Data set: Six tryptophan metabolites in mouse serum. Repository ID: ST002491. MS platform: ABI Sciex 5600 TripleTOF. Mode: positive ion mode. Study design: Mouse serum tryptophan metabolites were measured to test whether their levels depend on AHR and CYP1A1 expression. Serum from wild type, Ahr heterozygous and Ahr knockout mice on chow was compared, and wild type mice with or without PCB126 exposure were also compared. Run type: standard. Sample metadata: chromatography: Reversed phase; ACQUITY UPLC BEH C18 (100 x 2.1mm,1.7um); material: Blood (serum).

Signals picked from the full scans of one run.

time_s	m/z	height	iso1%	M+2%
430	337.1286	1.4e2	-	-
430	120.9684	1.4e2	-	-
430	341.1603	1.2e2	-	-
430	223.0934	1.1e2	-	-
430	256.1233	1.0e2	-	-
430	174.9545	8.4e1	-	-
430	249.1827	8.0e1	-	-
430	324.2396	6.9e1	-	-
430	304.8929	6.7e1	-	-
430	181.9255	5.7e1	-	-
430	193.1211	5.3e1	-	-
433	69.0118	1.1e2	-	-
435	133.0835	1.1e3	-	-
437	125.9652	9.2e1	-	-
437	221.1544	7.4e1	-	-
437	111.0803	6.7e1	-	-
440	321.1317	1.3e3	-	-
440	413.2666	4.9e2	-	-
440	211.0940	4.8e2	-	-
440	241.0689	4.7e2	-	-
440	323.1457	3.3e2	-	-
440	445.2766	2.4e2	-	-
440	279.1823	2.0e2	-	-
440	153.0533	1.9e2	-	-
440	295.1542	1.8e2	-	-
440	412.2944	1.7e2	-	-
440	313.1424	1.7e2	-	-
440	221.1156	1.6e2	-	-
440	337.1065	1.6e2	-	-
440	285.2788	1.5e2	-	-
440	213.0744	1.4e2	-	-
440	237.1088	1.1e2	-	-
440	101.9635	1.1e2	-	-
440	294.8632	1.1e2	-	-
442	299.1487	4.4e2	-	-
442	393.2992	3.5e2	-	-
442	255.0592	3.3e2	-	-
442	396.2621	3.1e2	-	-
442	316.1815	2.1e2	-	-
442	229.1432	1.7e2	-	-
442	234.0991	1.6e2	-	-
442	305.1582	1.3e2	-	-
442	158.1535	1.2e2	-	-
442	373.1844	1.2e2	-	-
442	293.1366	8.5e1	-	-
442	257.1008	7.8e1	-	-
442	184.8843	7.5e1	-	-
442	517.3015	6.5e1	-	-
442	161.0122	6.2e1	-	-
444	272.8790	1.6e2	-	-
444	286.1354	1.3e2	-	-
444	445.2398	1.2e2	-	-
444	116.9726	7.8e1	-	-
444	117.9591	6.8e1	-	-
447	309.2248	2.1e2	-	-
447	223.1311	8.1e1	-	-
449	503.2810	6.9e1	-	-
452	199.0941	6.1e2	-	-
452	338.2217	1.2e2	-	-
452	542.3905	1.2e2	-	-
452	120.9682	9.7e1	-	-
452	490.3110	9.3e1	-	-
452	141.0693	9.3e1	-	-
452	442.3370	8.8e1	-	-
452	181.0848	8.2e1	-	-
452	158.0027	8.0e1	-	-
452	185.9242	6.5e1	-	-
454	525.3618	3.3e2	-	-
454	445.1263	3.1e2	-	-
454	154.9669	2.5e2	-	-
454	148.9334	2.3e2	-	-
454	426.3128	2.2e2	-	-
454	200.0973	1.7e2	-	-
454	140.9930	1.6e2	-	-
454	360.2109	1.5e2	-	-
454	251.0895	1.3e2	-	-
454	135.9267	1.2e2	-	-
454	141.0914	9.5e1	-	-
454	468.3244	9.1e1	-	-
454	155.1070	8.3e1	-	-
459	249.1861	1.1e2	-	-
459	299.1114	8.6e1	-	-
459	230.8903	8.5e1	-	-
459	193.1215	6.1e1	-	-
461	569.3916	1.6e2	-	-
461	182.9842	1.2e2	-	-
461	125.0948	1.2e2	-	-
461	481.2574	1.2e2	-	-
461	129.0529	1.1e2	-	-
461	234.0958	1.1e2	-	-
461	121.9672	8.5e1	-	-
461	241.1420	7.7e1	-	-
461	136.1126	7.3e1	-	-
461	73.5318	6.2e1	-	-
463	489.3031	3.0e2	-	-
463	161.0949	2.0e2	-	-
463	55.0114	2.0e2	-	-
463	575.3407	1.9e2	-	-
463	241.8857	1.6e2	-	-
463	183.0627	1.5e2	-	-
463	211.1320	1.4e2	-	-
463	341.0926	1.4e2	-	-
463	251.1250	1.4e2	-	-
463	315.1417	1.3e2	-	-
463	307.1541	1.2e2	-	-
463	138.9804	1.2e2	-	-
463	296.8621	1.1e2	-	-
463	117.9582	1.0e2	-	-
463	219.8965	9.4e1	-	-
463	541.4001	9.3e1	-	-
463	272.1543	9.1e1	-	-
463	445.2471	7.6e1	-	-
466	367.2704	4.1e2	-	-
466	125.9858	3.7e2	-	-
466	337.2232	2.7e2	-	-
466	483.3552	2.2e2	-	-
466	361.2364	1.9e2	-	-
466	432.2707	1.8e2	-	-
466	251.1882	1.7e2	-	-
466	131.9672	1.7e2	-	-
466	229.1442	1.4e2	-	-
466	295.8548	1.3e2	-	-
466	167.9175	1.3e2	-	-
466	357.1508	1.3e2	-	-
466	355.1106	1.3e2	-	-
466	214.1131	1.3e2	-	-
466	344.1732	1.3e2	-	-
466	337.1646	1.3e2	-	-
466	262.9154	1.2e2	-	-
466	155.0022	1.2e2	-	-
466	183.1006	9.9e1	-	-
466	360.2066	9.4e1	-	-
466	143.1064	8.7e1	-	-
466	500.3822	8.7e1	-	-
466	289.1992	8.3e1	-	-
466	109.1008	6.1e1	-	-
468	218.2113	4.8e2	-	-
468	390.2544	2.3e2	-	-
468	426.3072	1.9e2	-	-
468	209.9358	1.7e2	-	-
468	237.1480	1.3e2	-	-
468	228.0883	1.3e2	-	-
468	187.9252	1.1e2	-	-
468	247.8948	9.8e1	-	-
468	216.1279	7.7e1	-	-
468	174.9563	6.1e1	-	-
471	290.2687	5.1e2	-	-
471	179.1060	1.7e2	-	-
473	415.2326	1.1e2	-	-
473	94.9651	6.9e1	-	-
475	321.1312	4.1e2	-	-
475	345.1882	1.9e2	-	-
475	325.1259	1.3e2	-	-
475	349.1937	1.0e2	-	-
475	297.1317	7.9e1	-	-
475	112.0063	7.0e1	-	-
475	178.1222	6.1e1	-	-
475	252.1593	5.6e1	-	-
478	118.0858	4.9e2	-	-
478	329.1578	3.4e2	19	-
478	195.9122	3.3e2	-	-
478	358.2009	3.2e2	-	-
478	209.0130	2.9e2	-	-
478	371.2051	2.8e2	-	-
478	257.2483	2.6e2	-	-
478	145.9537	2.5e2	-	-
478	782.5582	2.3e2	-	-
478	303.8848	2.2e2	-	-
478	327.0827	1.9e2	-	-
478	239.1269	1.8e2	-	-
478	151.0346	1.4e2	-	-
478	225.1112	1.4e2	-	-
478	279.1602	1.4e2	-	-
478	210.9380	1.3e2	-	-
478	301.0754	1.0e2	-	-
478	181.0852	9.6e1	-	-
478	99.9788	9.4e1	-	-
478	80.0496	8.4e1	-	-
478	251.1630	7.4e1	-	-
478	214.9173	6.9e1	-	-
480	161.0957	2.7e2	-	-
480	301.1393	9.6e1	-	-
480	330.1999	9.5e1	-	-
482	441.2958	8.5e1	-	-
482	448.2994	8.1e1	-	-
482	98.9838	5.7e1	-	-
485	237.1092	1.1e2	-	-
485	256.0799	1.0e2	-	-
485	139.9631	6.5e1	-	-
485	139.9868	6.4e1	-	-
487	236.1676	7.9e2	19	-
487	525.3642	1.8e2	-	-
487	454.3027	1.8e2	-	-
487	205.0851	1.3e2	-	-
487	245.0793	1.1e2	-	-
487	470.3332	1.0e2	-	-
487	296.8632	9.5e1	-	-
487	308.2095	9.4e1	-	-
487	382.2796	9.3e1	-	-
487	503.3179	8.6e1	-	-
487	187.9242	7.8e1	-	-
487	111.0803	7.3e1	-	-
487	169.1230	7.2e1	-	-
487	279.1806	6.8e1	-	-
490	358.1990	2.5e2	-	-
490	154.9665	2.5e2	-	-
490	393.2091	2.4e2	-	-
490	459.2583	2.3e2	-	-
490	475.2872	2.3e2	-	-
490	302.1684	2.1e2	-	-
490	368.2675	2.0e2	-	-
490	174.9528	1.9e2	-	-
490	151.1117	1.8e2	-	-
490	150.1268	1.8e2	-	-
490	140.9947	1.7e2	-	-
490	418.2523	1.6e2	-	-
490	209.1154	1.5e2	-	-
490	445.1192	1.4e2	-	-
490	247.8916	1.4e2	-	-
490	123.9644	1.3e2	-	-
490	213.0757	1.2e2	-	-
490	357.1545	1.1e2	-	-
490	111.0097	1.1e2	-	-
490	134.0807	9.9e1	-	-
490	153.1274	9.9e1	-	-
490	200.0973	8.6e1	-	-
490	67.5220	8.2e1	-	-
490	207.1377	7.6e1	-	-
490	171.1467	6.9e1	-	-
492	233.0791	4.9e2	-	-
492	454.3078	1.0e2	-	-
492	372.1012	8.9e1	-	-
494	202.2166	1.1e3	-	-
494	295.1516	1.8e2	-	-
494	547.3454	1.5e2	-	-
494	397.1873	1.4e2	-	-
494	234.0966	1.4e2	-	-
494	536.1667	9.7e1	-	-
494	300.1490	9.3e1	-	-
494	258.1401	8.6e1	-	-
494	204.0965	6.4e1	-	-
494	103.9549	6.1e1	-	-
494	107.0855	4.9e1	-	-
499	533.3295	2.2e2	-	-
499	442.3380	1.4e2	-	-
499	267.1223	1.3e2	-	-
499	356.2779	1.2e2	-	-
499	221.1529	1.0e2	-	-
499	321.1322	8.9e1	-	-
499	144.9821	7.3e1	-	-
501	373.1828	4.9e2	-	-
501	429.2435	2.2e2	-	-
501	257.1007	1.7e2	-	-
501	371.3161	1.4e2	-	-
501	511.3493	1.4e2	-	-
501	569.3890	1.3e2	-	-
501	79.0207	8.8e1	-	-
501	276.1186	8.8e1	-	-
501	167.9166	8.6e1	-	-
501	115.9393	7.9e1	-	-
501	178.1236	7.1e1	-	-
504	225.1470	6.3e1	-	-
504	123.0978	5.9e1	-	-
504	227.1262	4.6e1	-	-
506	353.1939	1.1e2	-	-
506	487.2881	9.3e1	-	-
509	311.1479	9.2e1	-	-
509	235.1685	8.7e1	-	-
511	139.9636	1.4e2	-	-
511	384.2993	1.3e2	-	-
511	806.5716	1.2e2	-	-
511	440.3230	9.2e1	-	-
511	237.1458	7.9e1	-	-
511	241.0697	7.1e1	-	-
513	309.2272	7.2e2	-	-
513	140.0678	6.3e2	10	-
513	431.2617	4.8e2	-	-
513	343.1729	4.6e2	-	-
513	293.1948	3.7e2	-	-
513	241.8846	3.4e2	-	-
513	360.2045	2.3e2	-	-
513	87.9238	2.2e2	-	-
513	139.1106	2.2e2	-	-
513	251.1255	1.9e2	-	-
513	511.3438	1.8e2	-	-
513	251.1612	1.8e2	-	-
513	325.1622	1.7e2	-	-
513	371.1996	1.6e2	-	-
513	138.9764	1.5e2	-	-
513	185.9228	1.5e2	-	-
513	327.0803	1.5e2	-	-
513	287.1478	1.4e2	-	-
513	201.0748	1.3e2	-	-
513	155.1061	1.2e2	-	-
513	353.1576	1.1e2	-	-
513	396.2617	1.1e2	-	-
513	172.9563	1.1e2	-	-
513	216.1295	1.0e2	-	-
513	137.0962	9.5e1	-	-
513	197.1162	9.5e1	-	-
513	324.2392	7.3e1	-	-
513	279.1202	6.8e1	-	-
513	237.8650	6.4e1	-	-
513	223.0960	6.1e1	-	-
516	331.2093	1.3e3	19	-
516	287.1427	8.9e1	-	-
516	177.0890	6.9e1	-	-
518	417.2082	1.4e2	-	-
520	184.1149	9.1e2	-	-
520	143.0880	2.0e2	-	-
520	345.1871	1.3e2	-	-
520	186.9813	9.3e1	-	-
520	804.5484	8.5e1	-	-
520	323.1470	7.9e1	-	-
520	222.1459	6.9e1	-	-
520	297.1295	5.9e1	-	-
520	327.1415	5.3e1	-	-
523	327.1800	2.1e2	-	-
523	199.1301	1.8e2	-	-
523	207.0999	1.3e2	-	-
523	182.9843	1.2e2	-	-
523	480.2820	1.0e2	-	-
523	470.3333	9.9e1	-	-
523	291.1577	6.5e1	-	-
525	255.0586	3.5e2	-	-
525	269.1364	3.2e2	-	-
525	414.2698	2.0e2	-	-
525	153.0539	1.9e2	-	-
525	89.5075	1.7e2	-	-
525	393.1816	1.5e2	-	-
525	385.2211	1.5e2	-	-
525	351.1006	1.4e2	-	-
525	249.1101	1.3e2	-	-
525	495.3179	1.1e2	-	-
525	293.1358	1.1e2	-	-
525	171.0612	1.0e2	-	-
525	211.1311	8.4e1	-	-
525	167.1060	8.3e1	-	-
528	302.1649	9.0e1	-	-
528	344.1734	8.1e1	-	-
532	303.1211	2.6e2	-	-
532	417.1658	2.6e2	-	-
532	381.1887	7.3e1	-	-
532	503.3160	6.5e1	-	-
535	330.1968	1.8e2	-	-
535	398.7615	1.7e2	-	-
535	294.8629	1.5e2	-	-
535	191.1038	1.3e2	-	-
535	806.5642	1.2e2	-	-
535	309.1662	1.1e2	-	-
535	243.8845	9.8e1	-	-
535	121.9671	8.2e1	-	-
535	272.1540	7.7e1	-	-
535	204.0982	7.1e1	-	-
535	160.9628	6.7e1	-	-
537	335.1266	6.9e2	-	-
537	413.2654	5.3e2	-	-
537	159.9630	3.9e2	-	-
537	293.8554	3.6e2	-	-
537	525.3639	2.8e2	-	-
537	145.9544	2.7e2	-	-
537	412.2923	2.6e2	-	-
537	219.8993	2.0e2	-	-
537	349.1898	1.9e2	-	-
537	83.9400	1.8e2	-	-
537	253.1436	1.6e2	-	-
537	235.1679	1.6e2	-	-
537	249.1452	1.5e2	-	-
537	108.9602	1.4e2	-	-
537	158.1542	1.3e2	-	-
537	237.8646	1.3e2	-	-
537	210.9358	1.2e2	-	-
537	247.0961	1.1e2	-	-
537	605.3874	1.0e2	-	-
537	213.1479	1.0e2	-	-
537	67.5214	6.8e1	-	-
537	73.5321	5.9e1	-	-
537	440.3180	5.7e1	-	-
539	473.2729	9.3e1	-	-
539	392.8172	8.8e1	-	-
539	368.2691	8.5e1	-	-
539	140.9614	6.0e1	-	-
542	69.0097	9.3e1	-	-
542	267.1575	9.1e1	-	-
542	103.9552	7.0e1	-	-
542	321.1327	6.7e1	-	-
544	289.1288	9.7e1	-	-
544	408.7877	7.1e1	-	-
547	222.1462	2.4e2	-	-
547	345.1881	2.1e2	-	-
547	251.1861	1.9e2	-	-
547	316.1836	1.6e2	-	-
547	432.2713	1.6e2	-	-
547	365.1944	1.5e2	-	-
547	484.3514	1.4e2	-	-
547	347.1813	1.3e2	-	-
547	511.3493	1.3e2	-	-
547	367.2069	1.3e2	-	-
547	253.9083	1.2e2	-	-
547	528.3744	9.6e1	-	-
